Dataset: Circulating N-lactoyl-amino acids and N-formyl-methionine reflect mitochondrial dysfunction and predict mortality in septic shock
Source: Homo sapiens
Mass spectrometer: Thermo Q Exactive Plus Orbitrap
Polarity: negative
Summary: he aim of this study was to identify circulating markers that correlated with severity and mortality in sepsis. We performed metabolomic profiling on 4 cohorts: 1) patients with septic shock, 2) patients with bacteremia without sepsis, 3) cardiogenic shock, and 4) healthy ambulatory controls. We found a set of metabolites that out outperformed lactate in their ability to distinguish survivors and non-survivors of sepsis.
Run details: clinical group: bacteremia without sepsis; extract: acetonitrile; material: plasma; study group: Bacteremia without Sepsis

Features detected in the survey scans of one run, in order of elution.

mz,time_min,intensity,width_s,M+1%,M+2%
85.005,4.44,6.8e5,40,-,-
197.049,4.44,3.9e5,5,-,-
131.084,4.44,3.2e5,7,-,-
170.080,4.44,2.6e5,7,-,-
188.046,4.44,2.2e5,6,-,-
257.070,4.44,1.7e5,5,-,-
219.078,4.44,1.7e5,7,-,-
195.064,4.44,1.6e5,5,-,-
252.083,4.44,1.3e5,6,-,-
174.077,4.44,1.2e5,5,-,-
283.164,4.44,1.2e5,5,-,-
100.004,4.44,1.1e5,56,-,-
359.135,4.44,9.3e4,11,-,-
74.962,4.44,9.1e4,24,-,-
229.119,4.44,8.5e4,4,-,-
309.086,4.44,7.7e4,5,-,-
156.965,4.44,7.0e4,23,-,-
226.075,4.44,6.7e4,6,-,-
294.094,4.44,6.7e4,6,-,-
214.070,4.44,5.0e4,6,-,-
114.936,4.44,4.6e4,30,-,-
123.056,4.44,4.4e4,35,-,-
225.113,4.44,4.3e4,6,-,-
148.984,4.44,4.1e4,11,-,-
238.911,4.44,3.4e4,12,-,-
181.037,4.46,1.8e5,5,-,-
172.062,4.46,1.4e5,5,-,-
146.082,4.46,1.0e5,6,-,-
100.986,4.46,9.6e4,23,-,-
243.018,4.46,8.7e4,6,-,-
222.937,4.46,8.5e4,20,-,-
328.984,4.46,6.2e4,12,-,-
149.106,4.46,6.1e4,7,-,-
286.974,4.46,6.0e4,8,-,-
174.041,4.46,5.8e4,11,-,-
262.956,4.46,5.7e4,14,-,-
300.084,4.46,5.3e4,5,-,-
123.012,4.46,5.3e4,6,-,-
368.071,4.46,5.2e4,6,-,-
238.968,4.46,4.2e4,14,-,-
